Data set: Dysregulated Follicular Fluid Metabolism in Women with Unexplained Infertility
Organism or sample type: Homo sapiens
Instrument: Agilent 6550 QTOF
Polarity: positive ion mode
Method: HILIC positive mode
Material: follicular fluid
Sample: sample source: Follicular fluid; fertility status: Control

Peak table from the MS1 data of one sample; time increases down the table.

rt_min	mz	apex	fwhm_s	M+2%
10.81	127.085	5.5e3	33	-
10.81	572.794	3.9e3	212	-
10.81	256.887	3.9e3	234	-
10.81	187.076	2.1e3	127	-
10.81	145.030	1.6e3	130	-
10.81	129.069	1.1e3	33	-
10.81	139.023	1.0e3	59	-
10.86	474.821	7.1e3	220	-
10.86	173.062	2.9e3	221	-
10.86	193.051	2.2e3	176	-
10.86	155.079	2.0e3	102	-
10.86	708.720	1.7e3	192	-
10.86	150.027	1.7e3	288	-
10.86	904.675	1.5e3	200	-
10.86	121.074	1.0e3	168	-
10.86	370.832	7.9e2	30	-
10.94	260.056	6.0e3	24	-
10.94	251.034	1.2e3	70	-
10.94	107.059	1.1e3	42	-
10.94	722.723	1.0e3	88	-
10.94	120.011	1.0e3	79	-
10.99	201.100	8.1e3	175	-
10.99	304.173	5.3e3	36	-
10.99	252.085	5.1e3	66	-
10.99	157.095	2.5e3	483	-
10.99	610.745	1.8e3	206	-
11.08	221.090	5.1e3	58	-
11.08	187.057	4.9e3	49	-
11.08	253.012	2.5e3	381	-
11.08	176.091	2.5e3	67	-
11.08	806.695	1.6e3	176	-
11.08	115.019	1.4e3	180	-
11.08	434.132	1.2e3	107	-
11.13	210.074	6.3e3	22	-
11.13	144.064	4.5e3	58	-
11.13	237.025	4.0e3	198	-
11.13	262.090	3.8e3	67	-
11.13	460.329	2.2e3	87	-
11.13	211.071	2.2e3	51	-
11.13	185.067	2.0e3	154	-
11.13	440.219	1.6e3	39	-
11.13	333.179	1.4e3	174	-
11.13	377.111	1.4e3	110	-
11.13	406.153	1.3e3	73	-
11.13	326.124	1.2e3	61	-
11.13	199.081	9.9e2	41	-
11.13	285.083	8.9e2	36	-
11.21	132.044	3.4e3	54	-
11.21	294.100	3.2e3	51	-
11.21	246.077	2.8e3	177	-
11.21	148.059	2.8e3	107	-
11.21	162.069	2.2e3	33	-
11.21	101.070	2.2e3	251	-
11.21	265.001	2.1e3	51	-
11.21	363.095	2.0e3	60	-
11.21	238.112	1.9e3	33	-
11.21	362.088	1.8e3	20	-
11.21	179.081	1.8e3	183	-
11.21	227.080	1.7e3	58	-
11.21	190.071	1.7e3	66	-
11.21	588.763	1.6e3	203	-
11.21	233.082	1.4e3	218	-
11.21	404.143	1.4e3	25	-
11.21	307.082	1.4e3	47	-
11.21	319.164	1.3e3	377	-
11.21	606.251	1.3e3	145	-
11.21	203.051	1.3e3	129	-
11.21	292.060	1.2e3	33	-
11.21	139.084	1.1e3	30	-
11.21	143.062	1.1e3	42	-
11.21	195.057	1.0e3	42	-
11.21	227.116	1.0e3	54	-
11.21	198.084	9.8e2	25	-
11.27	312.108	6.5e3	25	-
11.27	255.099	4.9e3	22	-
11.27	285.129	3.2e3	409	-
11.27	309.180	2.9e3	89	-
11.27	186.057	2.2e3	42	-
11.27	127.072	2.0e3	129	-
11.27	394.199	1.9e3	51	-
11.27	290.069	1.8e3	37	-
11.27	138.100	1.6e3	34	-
11.27	686.738	1.5e3	175	-
11.27	436.187	1.4e3	229	-
11.27	175.038	1.3e3	251	-
11.27	361.104	1.2e3	88	-
11.27	174.147	1.2e3	94	-
11.27	170.060	1.2e3	44	-
11.27	340.152	1.1e3	33	-
11.27	361.156	1.0e3	39	-
11.35	292.947	4.1e3	427	-
11.35	113.070	3.2e3	326	-
11.35	347.138	2.1e3	51	-
11.35	327.166	1.6e3	44	-
11.35	456.963	1.5e3	276	-
11.35	431.191	1.5e3	77	-
11.35	268.156	1.4e3	96	-
11.35	315.077	1.3e3	159	-
11.35	363.172	1.1e3	71	-
11.35	142.093	1.1e3	26	-
